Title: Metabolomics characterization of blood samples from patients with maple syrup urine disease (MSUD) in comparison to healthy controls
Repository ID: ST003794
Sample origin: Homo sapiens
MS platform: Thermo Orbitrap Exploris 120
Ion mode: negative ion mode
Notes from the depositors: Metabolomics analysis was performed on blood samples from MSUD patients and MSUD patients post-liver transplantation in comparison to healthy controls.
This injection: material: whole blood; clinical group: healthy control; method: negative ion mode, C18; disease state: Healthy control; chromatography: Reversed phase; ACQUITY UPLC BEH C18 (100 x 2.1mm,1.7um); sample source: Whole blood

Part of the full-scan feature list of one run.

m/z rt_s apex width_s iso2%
145.9630 179 3.5e6 1 -
80.9168 179 8.2e5 3 -
842.5189 180 1.1e6 14 23
80.9168 181 8.0e5 2 -
100.9336 181 4.1e6 3 -
810.5286 181 2.5e7 7 13
90.0593 181 1.3e6 7 -
134.8947 182 9.0e5 10 -
158.9391 182 8.4e5 7 -
100.9336 182 5.0e6 2 -
130.9442 182 3.7e6 13 1
145.9630 182 3.2e6 3 -
832.5712 182 1.1e6 5 13
750.5444 182 4.8e6 12 -
876.5968 183 9.0e5 9 15
141.0169 183 3.7e6 9 -
751.5478 183 2.2e6 13 -
100.9336 184 4.5e6 22 -
505.3752 184 1.2e6 63 -
145.9630 185 3.4e6 4 -
754.5029 185 7.7e5 12 -
89.0244 185 1.0e6 6 -
798.5292 186 1.5e6 12 19
145.9630 187 3.4e6 3 -
311.2957 187 2.0e6 5 -
89.0244 188 9.4e5 2 -
817.5791 188 1.4e7 9 -
78.9189 188 8.7e5 20 -
816.5756 189 2.9e7 9 -
90.7312 189 1.5e6 9 -
802.5605 189 5.3e6 9 13
141.0169 189 3.7e6 2 -
145.9630 190 3.3e6 2 -
141.0169 191 3.8e6 2 -
740.5239 192 5.0e6 9 -
78.9189 192 8.2e5 2 -
145.9630 193 3.4e6 2 -
741.5273 193 2.2e6 8 -
714.5081 194 4.1e6 9 -
141.0169 194 4.0e6 3 -
130.9442 194 2.1e6 8 -
145.9630 194 3.2e6 1 -
145.9630 195 3.3e6 2 -
126.9646 195 1.1e6 48 -
78.9189 195 8.3e5 6 -
80.9168 195 8.3e5 6 -
774.5451 196 7.9e5 13 -
748.5286 196 7.6e6 10 -
842.5916 197 5.1e6 10 -
722.5131 197 6.7e6 9 11
828.5764 197 1.0e6 18 -
786.5292 197 2.6e6 9 -
141.0169 198 4.0e6 5 -
145.9630 198 3.2e6 2 -
787.5970 198 1.0e6 10 -
892.6074 200 7.7e5 8 -
732.5194 201 8.7e5 7 -
782.5343 201 7.9e5 20 18
761.5811 202 1.1e7 9 12
747.5661 202 2.0e6 9 -
852.6123 202 8.3e5 9 -
145.9630 203 3.4e6 5 -
730.5031 203 8.5e5 8 -
80.9168 204 8.6e5 27 -
700.5288 204 1.0e6 12 -
826.5969 205 9.1e5 9 16
141.0169 205 4.7e6 9 -
812.5449 207 2.7e6 8 14
100.9336 207 3.4e6 3 -
145.9630 207 3.1e6 4 -
78.9189 207 8.3e5 10 -
100.9336 208 3.7e6 3 -
145.9630 210 3.3e6 7 -
673.4815 210 1.2e6 8 12
127.0013 211 8.2e5 8 -
100.9336 212 3.8e6 2 -
213.0153 212 1.4e6 95 -
127.0013 213 9.0e5 8 -
766.5394 213 2.3e6 6 -
141.0169 214 4.6e6 6 -
78.9189 214 7.7e5 16 -
89.0244 215 1.5e6 26 -
857.5186 215 8.5e5 3 13
838.5604 215 1.4e6 5 15
105.0172 216 1.6e6 2 -
89.0244 216 1.6e6 1 -
104.0208 216 8.1e5 2 -
100.9336 216 4.7e6 5 -
130.9442 216 3.4e6 22 -
105.0172 217 3.1e6 1 -
89.0244 217 1.5e6 8 -
146.9660 217 9.9e5 9 -
218.0310 218 2.0e6 1 -
219.0273 218 1.5e6 1 3
217.0347 218 9.9e5 1 -
100.9337 218 3.8e6 2 -
145.9630 218 3.1e6 7 -
158.9391 218 1.8e6 5 4
203.0347 218 1.3e6 4 -
202.0384 218 8.4e5 2 6
159.9392 218 7.6e5 9 -
105.0172 218 5.0e6 1 -
160.9355 218 2.3e6 23 -
105.0172 219 5.1e6 5 -
218.0311 219 3.6e6 1 -
219.0274 219 2.6e6 3 -
262.0381 219 2.3e6 3 -
217.0348 219 1.9e6 1 -
263.0344 219 1.6e6 3 -
261.0417 219 1.5e6 3 -
104.0208 219 2.4e6 6 -
238.8917 220 1.2e6 3 -
96.9601 220 8.8e5 1 -
96.9601 221 9.2e5 2 -
145.9630 224 2.7e6 1 -
141.0169 225 1.7e6 1 -
126.9647 229 8.6e5 4 -
145.9630 231 2.7e6 5 -
116.9286 232 7.8e5 2 -
126.9647 234 8.1e5 2 -
145.9630 234 2.6e6 3 -
126.9647 237 8.3e5 5 -
145.9630 238 2.8e6 8 -
116.9286 239 1.0e6 3 -
141.0170 241 9.4e5 3 -
126.9647 242 8.4e5 3 -
145.9630 243 2.7e6 2 -
116.9286 243 1.1e6 2 -
141.0170 245 8.4e5 3 -
126.9647 245 8.1e5 2 -
145.9630 246 2.7e6 3 -
116.9286 246 1.1e6 2 -
141.0170 248 7.9e5 2 -
116.9286 249 1.1e6 2 -
145.9630 249 2.7e6 2 -
126.9647 251 8.7e5 2 -
116.9286 253 1.2e6 2 -
145.9630 254 2.7e6 1 -
126.9647 254 8.7e5 1 -
126.9647 256 8.5e5 2 -
235.9737 257 9.0e5 4 -
116.9286 258 1.4e6 1 -
145.9630 258 2.8e6 2 -
126.9647 258 8.5e5 2 -
234.9758 259 8.5e5 5 -
116.9286 260 1.5e6 3 -
145.9630 261 2.8e6 4 -
126.9647 261 8.7e5 3 -
116.9286 264 1.5e6 4 -
126.9647 264 8.9e5 5 -
235.9737 265 1.6e6 9 -
235.9736 267 1.7e6 1 -
126.9646 268 8.8e5 1 -
145.9630 268 2.8e6 5 -
116.9285 268 1.7e6 2 -
145.9630 269 2.8e6 2 -
235.9736 270 2.2e6 3 -
145.9630 272 2.8e6 4 -
126.9647 275 9.1e5 3 -
235.9736 275 2.9e6 6 -
217.0030 275 8.5e5 8 -
145.9630 277 2.8e6 4 -
235.9736 277 3.1e6 1 -
116.9286 277 2.1e6 11 -
126.9646 277 8.5e5 1 -
145.9630 279 2.8e6 2 -
116.9285 279 2.2e6 1 -
235.9736 280 3.3e6 3 -
126.9647 281 8.9e5 2 -
235.9736 282 3.7e6 2 -
116.9285 282 2.4e6 5 -
217.0030 282 9.1e5 4 -
126.9647 283 9.0e5 2 -
235.9736 283 3.7e6 1 -
217.0030 283 8.7e5 2 -
116.9286 284 2.3e6 1 -
145.9630 286 2.9e6 1 -
217.0030 286 8.8e5 1 -
126.9647 286 8.8e5 2 -
145.9630 286 2.8e6 1 -
217.0030 286 8.8e5 1 -
116.9286 287 2.3e6 1 -
145.9630 288 2.8e6 4 -
126.9646 289 8.7e5 4 -
217.0030 290 8.9e5 4 -
116.9286 292 2.5e6 2 -
217.0030 292 8.9e5 5 -
235.9736 292 4.5e6 10 -
126.9647 292 9.0e5 3 -
116.9285 293 2.5e6 3 -
145.9630 293 2.9e6 3 -
235.9736 295 4.6e6 1 -
145.9630 295 2.9e6 2 -
126.9646 295 8.8e5 1 -
116.9286 295 2.5e6 2 -
235.9736 298 5.0e6 3 -
116.9285 298 2.5e6 2 -
126.9647 299 8.3e5 1 -
